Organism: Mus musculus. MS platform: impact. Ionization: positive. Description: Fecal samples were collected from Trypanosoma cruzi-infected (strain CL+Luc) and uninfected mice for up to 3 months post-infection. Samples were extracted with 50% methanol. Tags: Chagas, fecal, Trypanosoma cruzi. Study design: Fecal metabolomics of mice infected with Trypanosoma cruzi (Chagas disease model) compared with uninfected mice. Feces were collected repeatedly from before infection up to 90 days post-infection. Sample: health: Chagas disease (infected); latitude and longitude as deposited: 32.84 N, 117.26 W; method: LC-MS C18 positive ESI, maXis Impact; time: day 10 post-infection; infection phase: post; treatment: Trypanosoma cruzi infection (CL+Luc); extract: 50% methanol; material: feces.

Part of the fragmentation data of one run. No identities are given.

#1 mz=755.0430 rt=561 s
- 117.096[9999]
- 157.109[3335]
- 157.126[4628]
- 175.137[8549]
- 186.128[4069]
- 233.179[5742]
- 331.212[2927]
- 389.254[8027]
- 447.294[9467]
- 505.337[7987]
- 563.377[7045]
- 621.419[7153]
- 679.459[5654]
- 737.503[4775]

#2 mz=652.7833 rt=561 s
- 87.049[4775]
- 115.079[4377]
- 117.096[9999]
- 133.090[8134]
- 157.128[4892]
- 175.137[8749]
- 389.253[7089]
- 447.293[9872]
- 505.334[6430]
- 563.376[6010]
- 621.417[5063]
- 639.387[4782]
- 649.766[7045]
- 650.102[4135]

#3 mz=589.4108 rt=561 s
- 117.097[9130]
- 175.136[5141]
- 233.179[3122]
- 371.242[4636]
- 389.252[8012]
- 391.235[3767]
- 447.294[9999]
- 505.336[4228]
- 507.310[3894]
- 563.375[3796]
- 565.355[4887]
- 586.055[6093]
- 586.384[4494]
- 587.551[3220]

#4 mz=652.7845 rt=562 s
- 89.066[3464]
- 117.096[9999]
- 133.091[4670]
- 175.137[5585]
- 233.178[3632]
- 349.187[3820]
- 389.251[7812]
- 447.294[9076]
- 505.336[6376]
- 563.377[6542]
- 621.420[4792]
- 639.393[4902]
- 649.426[4028]
- 649.767[4516]

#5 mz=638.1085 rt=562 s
- 87.051[4980]
- 117.096[9677]
- 133.091[6508]
- 175.138[8388]
- 389.251[5322]
- 447.296[5869]
- 505.338[6186]
- 563.380[3715]
- 621.418[5659]
- 634.754[5610]
- 635.088[7431]
- 635.418[9999]
- 635.663[8559]
- 635.912[4826]

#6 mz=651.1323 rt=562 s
- 117.096[7455]
- 133.090[4021]
- 175.137[8119]
- 349.186[4741]
- 389.251[7465]
- 447.292[7817]
- 505.332[9999]
- 563.377[6669]
- 621.417[6103]
- 648.687[5883]
- 648.755[5786]
- 648.939[3957]
- 649.093[9657]
- 649.432[8705]

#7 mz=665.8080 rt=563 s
- 87.050[1417]
- 117.096[3259]
- 133.091[1730]
- 175.137[2405]
- 389.253[2737]
- 393.213[1918]
- 447.295[3147]
- 505.333[2951]
- 563.376[2228]
- 621.419[2109]
- 625.381[1517]
- 663.435[9037]
- 663.767[9999]
- 664.102[6127]

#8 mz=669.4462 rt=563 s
- 117.096[1624]
- 157.107[782]
- 157.127[752]
- 175.137[1218]
- 389.253[1479]
- 393.213[1017]
- 440.268[851]
- 447.297[2235]
- 469.290[877]
- 505.334[1359]
- 563.376[1383]
- 621.417[1336]
- 625.378[744]
- 669.445[9999]

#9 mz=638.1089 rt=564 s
- 115.081[3942]
- 117.096[8622]
- 133.090[4970]
- 175.138[6845]
- 233.179[3982]
- 389.254[6552]
- 447.295[9999]
- 505.336[7197]
- 563.376[6572]
- 595.368[4318]
- 621.419[6288]
- 635.418[7045]
- 635.663[5107]
- 635.911[4792]

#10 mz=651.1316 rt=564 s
- 117.096[4965]
- 175.138[3972]
- 331.209[2262]
- 349.189[3425]
- 389.251[5019]
- 447.295[5170]
- 505.332[4304]
- 563.376[4658]
- 621.418[3259]
- 648.688[3706]
- 648.755[9223]
- 648.937[2529]
- 649.091[9999]
- 649.428[8422]

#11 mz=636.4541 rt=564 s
- 117.097[9999]
- 133.091[5000]
- 175.137[6503]
- 233.178[4321]
- 389.254[7621]
- 421.245[3645]
- 447.295[9403]
- 505.335[7836]
- 563.377[6415]
- 595.368[3696]
- 621.418[5624]
- 634.084[3957]
- 634.417[5663]
- 634.752[4316]

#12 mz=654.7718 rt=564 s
- 117.095[1283]
- 133.090[741]
- 157.127[672]
- 175.137[1174]
- 349.186[898]
- 389.249[1838]
- 447.291[2214]
- 448.296[632]
- 505.330[2081]
- 534.338[642]
- 563.372[1250]
- 621.414[1108]
- 639.389[1068]
- 654.771[9999]

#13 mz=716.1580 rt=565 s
- 89.066[3498]
- 99.086[4243]
- 115.081[5864]
- 117.096[9999]
- 133.092[7011]
- 157.127[4643]
- 175.136[6103]
- 177.118[4155]
- 233.178[4016]
- 505.334[2785]
- 653.409[2536]
- 712.802[3877]
- 713.134[6284]
- 713.465[3476]

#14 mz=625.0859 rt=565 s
- 89.065[413]
- 99.086[513]
- 117.096[1059]
- 133.090[608]
- 175.137[510]
- 331.210[436]
- 389.254[841]
- 432.275[424]
- 447.294[939]
- 505.333[686]
- 563.380[655]
- 621.420[454]
- 622.027[535]
- 625.084[9999]

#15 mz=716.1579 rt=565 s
- 89.065[4787]
- 99.086[5463]
- 115.080[5600]
- 117.096[9999]
- 133.090[6357]
- 144.083[2863]
- 157.127[5390]
- 175.137[7655]
- 177.116[4062]
- 233.178[4836]
- 447.291[3271]
- 712.806[3808]
- 713.137[4909]
- 713.471[3022]

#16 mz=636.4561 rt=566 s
- 117.096[6205]
- 175.137[4716]
- 313.201[2678]
- 389.254[5229]
- 425.263[2456]
- 447.295[7983]
- 483.310[2412]
- 505.336[5942]
- 563.377[4140]
- 595.367[3542]
- 621.420[3996]
- 634.081[8373]
- 634.417[9999]
- 634.751[5141]

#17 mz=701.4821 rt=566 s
- 87.049[1271]
- 99.086[1400]
- 115.080[1926]
- 117.096[2988]
- 133.091[2690]
- 157.125[1360]
- 175.137[2827]
- 177.117[1581]
- 698.124[1775]
- 698.455[9999]
- 698.797[1556]
- 698.955[7328]
- 699.459[3796]
- 699.954[1319]

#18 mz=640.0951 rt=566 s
- 117.096[1205]
- 175.137[831]
- 305.161[562]
- 313.203[633]
- 389.253[1497]
- 447.295[1269]
- 483.308[669]
- 505.336[1357]
- 563.380[936]
- 621.419[1117]
- 637.433[992]
- 637.682[1134]
- 637.932[1183]
- 640.095[9999]

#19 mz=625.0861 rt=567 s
- 115.080[402]
- 117.095[804]
- 175.137[606]
- 331.213[427]
- 389.254[1222]
- 432.271[549]
- 447.295[1183]
- 461.292[464]
- 505.336[803]
- 563.379[582]
- 609.384[507]
- 621.422[735]
- 622.028[450]
- 625.086[9999]

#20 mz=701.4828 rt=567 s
- 99.086[2398]
- 115.080[1844]
- 117.096[4199]
- 133.092[2485]
- 157.126[2927]
- 175.137[3247]
- 177.117[1831]
- 233.180[1778]
- 505.337[1618]
- 698.126[1582]
- 698.453[9999]
- 698.955[7524]
- 699.453[3794]
- 699.961[1498]

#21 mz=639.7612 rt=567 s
- 117.096[873]
- 313.202[478]
- 331.212[576]
- 363.202[617]
- 389.252[1077]
- 447.295[979]
- 505.334[993]
- 563.375[892]
- 595.368[478]
- 621.419[872]
- 637.435[1045]
- 637.682[1449]
- 637.934[1205]
- 639.760[9999]

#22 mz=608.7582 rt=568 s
- 99.085[3696]
- 115.080[3916]
- 117.096[9999]
- 157.127[5082]
- 175.138[4931]
- 313.201[3659]
- 389.253[8764]
- 391.232[5058]
- 439.281[4118]
- 447.293[8983]
- 449.276[4609]
- 505.332[6454]
- 563.375[4421]
- 605.399[4277]

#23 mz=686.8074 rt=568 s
- 89.065[3916]
- 99.086[4209]
- 117.096[8359]
- 133.090[5746]
- 157.126[3757]
- 175.137[6987]
- 233.179[3667]
- 535.343[3149]
- 681.435[3300]
- 683.448[5922]
- 683.782[7636]
- 684.121[4475]
- 684.963[9999]
- 685.210[9589]

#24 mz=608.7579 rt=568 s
- 117.096[9999]
- 157.126[3366]
- 175.137[5522]
- 177.118[2700]
- 233.179[2524]
- 313.201[3713]
- 331.210[3008]
- 389.251[8344]
- 391.232[3227]
- 447.295[9784]
- 449.275[3867]
- 505.336[6728]
- 563.380[5356]
- 565.358[3481]

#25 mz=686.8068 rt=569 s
- 89.065[3364]
- 99.085[2859]
- 115.081[3623]
- 117.096[9174]
- 133.091[5405]
- 175.138[6791]
- 177.115[2885]
- 233.179[4624]
- 447.291[2693]
- 683.444[5400]
- 683.788[5234]
- 684.122[3305]
- 684.961[7099]
- 685.214[9999]

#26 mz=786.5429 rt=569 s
- 117.096[776]
- 157.108[386]
- 157.126[311]
- 175.137[540]
- 186.129[464]
- 233.179[491]
- 389.254[697]
- 447.296[976]
- 505.337[878]
- 563.378[612]
- 621.419[655]
- 679.462[605]
- 737.502[465]
- 786.542[9999]

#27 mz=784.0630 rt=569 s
- 117.096[3969]
- 175.137[3801]
- 233.178[2575]
- 389.255[3925]
- 447.294[4043]
- 505.337[3889]
- 563.378[3244]
- 621.419[3491]
- 679.460[2929]
- 737.504[2593]
- 780.849[7338]
- 781.184[9999]
- 781.518[7280]
- 781.851[3357]

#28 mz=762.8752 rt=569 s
- 117.096[9999]
- 157.127[4851]
- 175.137[8769]
- 233.179[4877]
- 409.270[4992]
- 438.289[5981]
- 447.294[6611]
- 467.312[6308]
- 496.332[5268]
- 505.336[6279]
- 563.378[5537]
- 621.418[5053]
- 679.463[5580]
- 737.502[5986]

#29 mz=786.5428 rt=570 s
- 117.096[734]
- 157.108[284]
- 175.137[490]
- 186.129[347]
- 233.179[308]
- 331.213[258]
- 389.254[722]
- 447.295[890]
- 505.338[856]
- 563.379[856]
- 621.420[679]
- 679.462[576]
- 737.506[494]
- 786.543[9999]

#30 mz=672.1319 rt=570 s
- 89.066[4458]
- 99.086[3496]
- 117.096[9999]
- 133.091[7045]
- 157.127[4296]
- 175.137[7577]
- 177.117[3537]
- 389.252[4882]
- 419.265[4663]
- 505.333[4560]
- 637.416[3503]
- 669.112[7416]
- 669.441[7162]
- 669.936[3896]

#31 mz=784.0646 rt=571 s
- 117.096[6284]
- 175.138[5917]
- 186.129[3271]
- 389.254[5248]
- 447.296[6435]
- 505.336[5878]
- 563.377[5849]
- 621.420[4895]
- 679.462[4753]
- 737.502[3432]
- 780.850[9525]
- 781.184[9999]
- 781.520[7880]
- 781.855[3640]

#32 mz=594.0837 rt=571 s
- 117.096[4104]
- 175.138[3779]
- 389.253[8603]
- 405.251[4406]
- 447.294[9999]
- 463.289[4753]
- 475.306[3000]
- 505.339[6327]
- 521.333[3408]
- 563.376[6811]
- 579.371[3606]
- 591.387[3039]
- 591.636[3908]
- 591.888[3371]

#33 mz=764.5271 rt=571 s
- 117.097[2187]
- 175.137[1595]
- 409.270[1742]
- 438.291[1587]
- 447.296[1391]
- 467.311[1669]
- 496.333[1493]
- 505.337[1216]
- 525.355[1501]
- 563.377[1092]
- 621.421[1110]
- 679.463[1346]
- 737.503[1193]
- 764.530[9999]

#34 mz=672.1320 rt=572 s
- 87.050[3869]
- 99.086[3772]
- 117.096[9999]
- 133.090[4304]
- 157.127[3823]
- 175.137[5751]
- 233.178[4228]
- 447.292[6601]
- 505.334[5629]
- 563.373[5078]
- 621.418[3903]
- 668.777[3867]
- 669.111[4978]
- 669.436[4450]

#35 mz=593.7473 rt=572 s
- 117.095[5815]
- 175.138[4367]
- 371.243[3242]
- 389.251[7519]
- 405.249[4506]
- 446.286[3593]
- 447.293[9999]
- 448.300[4296]
- 463.289[3994]
- 475.309[4711]
- 505.334[8173]
- 563.377[6884]
- 579.370[4733]
- 591.385[4641]

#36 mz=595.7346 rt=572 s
- 117.096[508]
- 175.137[411]
- 186.127[344]
- 233.181[327]
- 313.202[300]
- 331.214[337]
- 359.225[297]
- 389.253[888]
- 446.285[407]
- 447.294[759]
- 463.291[383]
- 505.336[702]
- 563.378[537]
- 595.734[9999]

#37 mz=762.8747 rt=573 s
- 117.096[9999]
- 175.138[8949]
- 389.253[6264]
- 409.269[5849]
- 438.292[6811]
- 447.294[8608]
- 467.311[6166]
- 496.333[6205]
- 505.334[6894]
- 525.354[5961]
- 563.378[6533]
- 621.418[7729]
- 679.462[6830]
- 737.501[9896]

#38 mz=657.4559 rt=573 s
- 89.065[3222]
- 99.086[3840]
- 117.096[9999]
- 133.091[4106]
- 157.127[4990]
- 175.137[7660]
- 233.180[4189]
- 389.252[5595]
- 447.294[6586]
- 505.335[5097]
- 563.378[4748]
- 621.422[4397]
- 654.101[3591]
- 654.433[4897]

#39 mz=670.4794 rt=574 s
- 117.096[5229]
- 133.091[3064]
- 175.137[4033]
- 349.187[2912]
- 389.250[5239]
- 418.257[2301]
- 447.291[5463]
- 505.333[6074]
- 563.377[4526]
- 621.419[3794]
- 639.396[2335]
- 668.104[9999]
- 668.441[9232]
- 668.774[7817]

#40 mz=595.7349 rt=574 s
- 117.096[457]
- 175.137[431]
- 313.205[422]
- 389.254[1058]
- 405.250[307]
- 446.287[458]
- 447.293[878]
- 448.298[366]
- 463.291[334]
- 505.335[594]
- 521.329[305]
- 563.376[637]
- 579.370[322]
- 595.734[9999]

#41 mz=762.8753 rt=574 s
- 117.096[9999]
- 175.137[7758]
- 409.270[5444]
- 438.292[6454]
- 447.296[6445]
- 467.312[7323]
- 496.332[5790]
- 505.335[6869]
- 563.378[5864]
- 621.421[7485]
- 679.462[6298]
- 737.501[9159]
- 760.831[5732]
- 761.162[6904]

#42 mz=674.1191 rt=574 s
- 87.049[589]
- 117.096[1389]
- 133.091[737]
- 157.127[604]
- 175.138[992]
- 349.187[681]
- 389.250[1361]
- 447.291[1803]
- 476.294[671]
- 505.330[1725]
- 563.376[1408]
- 621.418[1137]
- 639.396[860]
- 674.118[9999]

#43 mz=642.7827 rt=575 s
- 99.087[4577]
- 115.081[6752]
- 117.096[9999]
- 133.091[6913]
- 157.127[5019]
- 175.138[7660]
- 389.255[6611]
- 447.297[9174]
- 505.339[7660]
- 563.379[5483]
- 621.421[5141]
- 639.423[8324]
- 639.763[5390]
- 640.418[4372]

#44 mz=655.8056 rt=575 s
- 117.097[7104]
- 133.090[3711]
- 157.128[3288]
- 175.138[5351]
- 363.201[3598]
- 389.254[5649]
- 447.294[8637]
- 505.337[5624]
- 563.380[5663]
- 595.369[3432]
- 621.420[5746]
- 653.426[9999]
- 653.763[8246]
- 654.100[7367]

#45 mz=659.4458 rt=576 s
- 117.097[1183]
- 133.091[813]
- 175.138[754]
- 313.201[609]
- 371.244[596]
- 389.253[1052]
- 447.298[1350]
- 454.288[592]
- 483.307[705]
- 505.337[1165]
- 563.379[947]
- 621.420[986]
- 653.413[695]
- 659.444[9999]

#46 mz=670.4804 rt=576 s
- 117.096[2903]
- 175.137[1770]
- 233.178[1372]
- 389.249[2477]
- 447.293[3127]
- 476.297[1341]
- 505.334[2683]
- 563.377[2312]
- 621.416[1698]
- 644.433[1477]
- 644.768[1470]
- 668.105[8935]
- 668.440[9999]
- 668.774[6215]

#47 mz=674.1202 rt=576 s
- 117.096[1603]
- 157.126[1022]
- 175.138[1445]
- 233.181[830]
- 349.186[900]
- 389.253[1811]
- 418.259[866]
- 447.292[1929]
- 476.301[749]
- 505.334[1775]
- 563.373[1793]
- 621.416[1540]
- 639.397[835]
- 674.120[9999]

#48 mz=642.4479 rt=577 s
- 115.081[3859]
- 117.096[8671]
- 133.091[3930]
- 157.127[4631]
- 175.138[7348]
- 389.254[7436]
- 432.276[3545]
- 447.296[9999]
- 491.321[3501]
- 505.336[6528]
- 563.381[7485]
- 609.383[4482]
- 621.422[5019]
- 639.423[6479]

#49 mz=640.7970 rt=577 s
- 117.096[8402]
- 133.091[4296]
- 157.127[4567]
- 175.137[6298]
- 389.255[8798]
- 447.296[9999]
- 505.338[7255]
- 563.380[4897]
- 621.422[6132]
- 637.680[4604]
- 637.934[4231]
- 638.755[5585]
- 639.092[5605]
- 639.163[4033]

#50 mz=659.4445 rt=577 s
- 117.096[1411]
- 175.138[773]
- 305.161[620]
- 313.203[730]
- 363.201[626]
- 389.254[1604]
- 447.296[1788]
- 454.286[700]
- 483.309[623]
- 505.338[1220]
- 563.379[1235]
- 621.422[1145]
- 653.410[656]
- 659.444[9999]

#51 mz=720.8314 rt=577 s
- 87.050[2839]
- 89.066[3142]
- 99.085[3420]
- 115.081[4108]
- 117.096[9999]
- 133.091[5200]
- 157.127[4118]
- 175.138[7514]
- 177.117[3186]
- 233.180[3161]
- 447.292[2732]
- 563.374[2485]
- 717.474[5644]
- 717.812[5883]

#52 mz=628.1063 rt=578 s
- 99.086[4074]
- 117.097[9999]
- 175.138[8310]
- 389.254[8695]
- 391.236[4282]
- 447.297[9994]
- 449.274[4995]
- 505.339[6962]
- 563.380[7665]
- 607.407[4074]
- 621.421[8051]
- 623.399[4982]
- 625.086[6347]
- 626.423[5219]

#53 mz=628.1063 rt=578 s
- 117.096[9999]
- 175.138[5468]
- 389.254[6542]
- 391.235[3816]
- 410.262[3393]
- 447.296[8881]
- 449.275[3496]
- 468.305[3493]
- 505.337[8319]
- 507.317[3288]
- 563.379[5732]
- 621.418[6030]
- 623.402[4589]
- 626.424[4221]

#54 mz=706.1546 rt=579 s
- 99.087[4672]
- 115.080[4035]
- 117.097[8305]
- 133.091[5468]
- 157.128[5097]
- 175.137[8041]
- 177.119[3518]
- 233.179[4245]
- 405.249[3681]
- 447.298[3747]
- 651.429[3537]
- 702.801[5932]
- 703.134[9999]
- 703.468[4753]

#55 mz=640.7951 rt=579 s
- 99.086[1864]
- 115.080[1922]
- 117.096[4384]
- 175.138[2413]
- 313.199[1889]
- 377.218[1969]
- 389.253[3476]
- 447.296[4550]
- 505.335[3291]
- 563.379[2558]
- 621.420[3047]
- 637.685[2156]
- 638.755[9330]
- 639.091[9999]

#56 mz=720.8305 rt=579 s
- 99.086[4033]
- 115.081[4267]
- 117.096[9999]
- 133.091[3908]
- 157.127[3884]
- 175.138[7533]
- 233.178[3796]
- 447.295[4343]
- 505.334[4008]
- 563.376[4384]
- 621.422[3440]
- 717.136[5082]
- 717.474[7543]
- 717.808[5839]

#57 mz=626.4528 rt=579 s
- 117.096[8349]
- 175.137[5019]
- 389.252[6562]
- 391.234[4816]
- 447.296[9999]
- 449.277[4343]
- 468.304[4309]
- 505.336[9325]
- 563.380[6962]
- 621.420[7861]
- 623.405[5087]
- 624.080[5947]
- 624.410[8608]
- 624.749[4587]

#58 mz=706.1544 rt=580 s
- 115.081[3298]
- 117.096[9999]
- 133.091[4775]
- 157.128[3625]
- 175.137[5693]
- 177.117[3676]
- 233.179[3486]
- 389.252[4016]
- 447.296[4499]
- 505.335[3034]
- 563.377[2854]
- 702.465[2954]
- 702.796[4221]
- 703.133[4646]

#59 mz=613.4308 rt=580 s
- 99.086[3752]
- 117.096[8578]
- 175.138[6371]
- 331.212[4040]
- 389.254[7968]
- 405.247[4226]
- 417.271[3759]
- 446.290[3654]
- 447.294[9999]
- 463.291[5493]
- 505.337[9291]
- 521.330[4799]
- 563.379[7231]
- 579.373[3752]

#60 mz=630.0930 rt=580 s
- 117.096[967]
- 175.137[799]
- 389.254[1228]
- 391.232[714]
- 410.260[682]
- 439.283[760]
- 447.295[1724]
- 468.302[902]
- 497.322[647]
- 505.339[1268]
- 563.377[1140]
- 621.418[1063]
- 623.398[794]
- 630.091[9999]

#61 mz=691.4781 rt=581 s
- 87.050[3527]
- 99.086[3728]
- 115.080[4013]
- 117.096[9999]
- 133.091[5292]
- 157.127[6635]
- 175.137[9003]
- 233.178[4101]
- 389.251[3769]
- 419.262[3830]
- 505.334[3589]
- 688.123[7031]
- 688.457[9516]
- 688.793[5268]

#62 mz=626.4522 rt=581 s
- 117.096[4170]
- 175.137[4050]
- 381.238[2386]
- 389.253[4985]
- 410.259[2372]
- 447.295[6860]
- 449.273[2624]
- 505.335[4572]
- 563.378[3464]
- 621.419[3681]
- 623.402[3759]
- 624.079[9213]
- 624.412[9999]
- 624.750[5746]

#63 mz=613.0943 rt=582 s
- 117.096[6718]
- 175.137[4873]
- 233.178[3286]
- 347.206[3274]
- 389.254[9960]
- 405.249[4531]
- 417.264[3247]
- 446.289[3462]
- 447.293[9999]
- 463.288[4311]
- 505.337[7636]
- 521.333[3071]
- 563.377[5810]
- 579.373[4365]

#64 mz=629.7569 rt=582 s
- 117.096[742]
- 175.137[468]
- 313.199[400]
- 389.252[907]
- 391.231[451]
- 439.279[388]
- 447.294[918]
- 449.276[527]
- 505.336[790]
- 563.376[652]
- 621.417[536]
- 623.398[546]
- 626.672[468]
- 629.756[9999]

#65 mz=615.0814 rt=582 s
- 117.096[449]
- 175.137[380]
- 313.200[305]
- 388.247[402]
- 389.252[753]
- 405.246[392]
- 417.268[382]
- 446.290[316]
- 447.295[859]
- 463.288[332]
- 505.335[721]
- 563.377[589]
- 579.370[393]
- 615.081[9999]

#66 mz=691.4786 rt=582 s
- 99.086[4638]
- 117.096[9999]
- 133.091[4917]
- 157.126[3435]
- 175.137[6523]
- 233.178[4055]
- 389.248[4868]
- 447.291[6586]
- 505.333[6835]
- 563.372[6313]
- 621.418[4423]
- 679.458[4265]
- 688.123[5703]
- 688.456[4836]

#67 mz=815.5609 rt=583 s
- 117.096[609]
- 175.137[532]
- 186.128[460]
- 389.253[615]
- 447.294[853]
- 505.335[832]
- 563.376[817]
- 621.419[705]
- 679.460[642]
- 737.504[548]
- 812.892[633]
- 813.229[891]
- 813.562[724]
- 815.562[9999]

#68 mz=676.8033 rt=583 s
- 99.086[3883]
- 117.095[7994]
- 133.091[4989]
- 157.127[4986]
- 175.137[5845]
- 447.295[4861]
- 505.336[3787]
- 673.449[6457]
- 673.785[5760]
- 673.955[7760]
- 674.115[4087]
- 674.206[9999]
- 674.454[8951]
- 674.704[4843]

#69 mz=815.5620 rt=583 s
- 117.096[554]
- 175.137[480]
- 389.253[693]
- 447.294[860]
- 505.336[856]
- 563.377[767]
- 621.418[682]
- 679.459[626]
- 737.500[501]
- 812.892[757]
- 813.226[1011]
- 813.562[846]
- 813.896[485]
- 815.562[9999]

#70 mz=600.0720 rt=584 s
- 117.097[483]
- 175.137[305]
- 361.222[284]
- 389.253[627]
- 409.268[236]
- 419.263[403]
- 424.274[294]
- 447.295[873]
- 477.305[257]
- 505.338[528]
- 535.347[371]
- 563.375[390]
- 593.391[403]
- 600.071[9999]

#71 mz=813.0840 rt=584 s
- 115.080[4290]
- 117.096[9132]
- 157.109[4117]
- 175.138[9292]
- 186.128[4928]
- 233.179[5098]
- 389.254[8442]
- 447.294[9583]
- 505.336[9096]
- 563.377[9999]
- 621.418[8597]
- 679.461[7682]
- 737.501[6761]
- 795.546[5308]

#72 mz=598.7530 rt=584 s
- 117.095[8007]
- 175.137[4045]
- 313.202[3332]
- 361.224[4231]
- 389.254[6205]
- 419.263[5576]
- 424.274[4636]
- 447.294[9999]
- 453.294[3798]
- 477.304[4587]
- 505.337[8149]
- 535.345[5082]
- 563.376[7533]
- 593.388[5131]

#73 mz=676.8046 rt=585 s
- 99.086[5527]
- 117.096[9999]
- 133.091[5034]
- 175.138[6738]
- 389.255[5034]
- 447.295[9633]
- 505.336[6259]
- 563.376[6118]
- 621.421[6230]
- 673.449[5058]
- 673.955[7016]
- 674.208[8080]
- 674.456[8661]
- 674.707[5410]

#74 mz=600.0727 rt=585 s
- 117.096[472]
- 175.138[294]
- 331.213[310]
- 389.253[598]
- 419.266[426]
- 424.275[291]
- 447.296[740]
- 453.295[285]
- 477.309[326]
- 505.336[572]
- 535.347[344]
- 563.377[533]
- 593.389[400]
- 600.072[9999]

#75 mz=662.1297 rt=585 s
- 115.080[4563]
- 117.096[9999]
- 133.090[5502]
- 157.126[5112]
- 175.138[8149]
- 389.252[5034]
- 419.264[4943]
- 447.295[7426]
- 505.338[5986]
- 563.380[4716]
- 621.420[4589]
- 658.773[7089]
- 659.109[7304]
- 659.442[4526]

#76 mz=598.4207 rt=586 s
- 117.097[6747]
- 313.204[3769]
- 361.224[4040]
- 389.253[8622]
- 419.262[4599]
- 424.275[4123]
- 447.296[9999]
- 477.303[4145]
- 482.315[3935]
- 505.337[6445]
- 535.346[4531]
- 563.378[5541]
- 593.391[3935]
- 595.396[3691]

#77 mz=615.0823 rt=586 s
- 117.096[446]
- 175.139[398]
- 331.212[411]
- 380.250[333]
- 388.247[346]
- 389.253[901]
- 405.250[539]
- 446.287[401]
- 447.294[1049]
- 463.286[340]
- 505.335[905]
- 563.380[598]
- 579.371[399]
- 615.082[9999]

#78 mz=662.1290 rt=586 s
- 117.096[9999]
- 133.091[4489]
- 157.126[4294]
- 175.138[7831]
- 233.178[4013]
- 389.254[6298]
- 433.278[3586]
- 447.295[8900]
- 505.339[7157]
- 563.379[6098]
- 609.382[3462]
- 621.423[4877]
- 658.776[3842]
- 659.109[4255]

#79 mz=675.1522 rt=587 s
- 117.096[4560]
- 133.091[2474]
- 175.138[3725]
- 389.253[4604]
- 425.265[2362]
- 447.296[4770]
- 505.337[5136]
- 563.380[4558]
- 595.368[2339]
- 621.418[3361]
- 653.410[2385]
- 672.777[9267]
- 673.114[9999]
- 673.447[6196]

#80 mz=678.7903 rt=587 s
- 117.097[1068]
- 175.137[851]
- 389.253[1210]
- 396.244[618]
- 447.295[1727]
- 454.287[605]
- 483.306[637]
- 505.338[1278]
- 512.328[628]
- 563.377[1075]
- 621.420[1021]
- 675.449[625]
- 675.954[612]
- 678.791[9999]

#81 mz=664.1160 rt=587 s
- 117.096[845]
- 157.126[574]
- 175.137[689]
- 233.179[511]
- 389.254[931]
- 432.273[594]
- 435.259[527]
- 447.296[1189]
- 461.293[577]
- 490.315[644]
- 505.338[1066]
- 563.378[829]
- 621.422[680]
- 664.116[9999]

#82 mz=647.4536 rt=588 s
- 115.080[3903]
- 117.096[9999]
- 133.091[3774]
- 157.128[4572]
- 175.138[6811]
- 389.255[6093]
- 419.266[3794]
- 447.296[7494]
- 505.335[6635]
- 563.378[4604]
- 621.421[5161]
- 644.101[5947]
- 644.432[8647]
- 644.768[4572]

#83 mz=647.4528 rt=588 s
- 99.086[3491]
- 115.080[3420]
- 117.096[9999]
- 157.127[3420]
- 175.138[5800]
- 233.178[3418]
- 389.253[5864]
- 391.232[3440]
- 447.294[6352]
- 505.335[5849]
- 563.378[5117]
- 621.420[4260]
- 644.098[3991]
- 644.431[4819]

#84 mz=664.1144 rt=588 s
- 117.096[910]
- 175.137[733]
- 380.248[524]
- 389.253[994]
- 432.273[700]
- 447.294[1412]
- 461.293[793]
- 490.315[588]
- 505.336[1033]
- 519.336[530]
- 563.377[900]
- 609.383[575]
- 621.418[977]
- 664.115[9999]

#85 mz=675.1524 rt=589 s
- 117.096[2754]
- 175.138[2026]
- 389.253[2037]
- 447.294[3005]
- 483.307[1376]
- 505.338[2097]
- 563.378[2046]
- 621.417[2118]
- 649.106[1886]
- 649.439[1820]
- 653.414[1398]
- 672.777[9203]
- 673.112[9999]
- 673.448[6298]

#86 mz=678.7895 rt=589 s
- 117.096[1337]
- 175.138[1211]
- 389.253[1367]
- 425.266[736]
- 447.294[1707]
- 454.286[907]
- 483.305[851]
- 505.337[1432]
- 512.328[790]
- 563.376[1117]
- 621.419[1275]
- 675.451[807]
- 675.957[740]
- 678.789[9999]

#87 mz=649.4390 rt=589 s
- 117.096[1054]
- 175.137[632]
- 389.253[888]
- 391.233[571]
- 410.258[538]
- 439.281[750]
- 447.294[1328]
- 449.273[543]
- 468.301[621]
- 505.335[955]
- 563.376[922]
- 621.418[773]
- 623.403[616]
- 649.439[9999]

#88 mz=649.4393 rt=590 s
- 117.096[929]
- 175.137[636]
- 389.254[981]
- 391.233[685]
- 410.260[603]
- 439.281[782]
- 447.294[1255]
- 449.277[563]
- 468.301[730]
- 505.337[988]
- 563.378[833]
- 621.419[783]
- 623.398[647]
- 649.440[9999]

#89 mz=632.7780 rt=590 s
- 117.096[8959]
- 157.127[4941]
- 175.137[6098]
- 389.250[6103]
- 405.249[4585]
- 446.289[4453]
- 447.295[9999]
- 463.291[3510]
- 505.335[6928]
- 563.379[8290]
- 579.377[4826]
- 621.419[5551]
- 629.424[5117]
- 629.753[5942]

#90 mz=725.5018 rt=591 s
- 99.086[4084]
- 115.080[4028]
- 117.096[9999]
- 133.091[4521]
- 157.127[3728]
- 175.137[6244]
- 233.178[3518]
- 447.292[3969]
- 505.332[3535]
- 563.374[3315]
- 721.812[3935]
- 722.146[7934]
- 722.478[7026]
- 722.814[3183]

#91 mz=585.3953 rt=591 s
- 117.097[347]
- 175.138[305]
- 313.201[188]
- 375.242[286]
- 389.253[415]
- 402.263[254]
- 431.282[229]
- 433.282[346]
- 447.293[606]
- 491.320[335]
- 505.335[427]
- 549.365[344]
- 563.376[355]
- 585.396[9999]
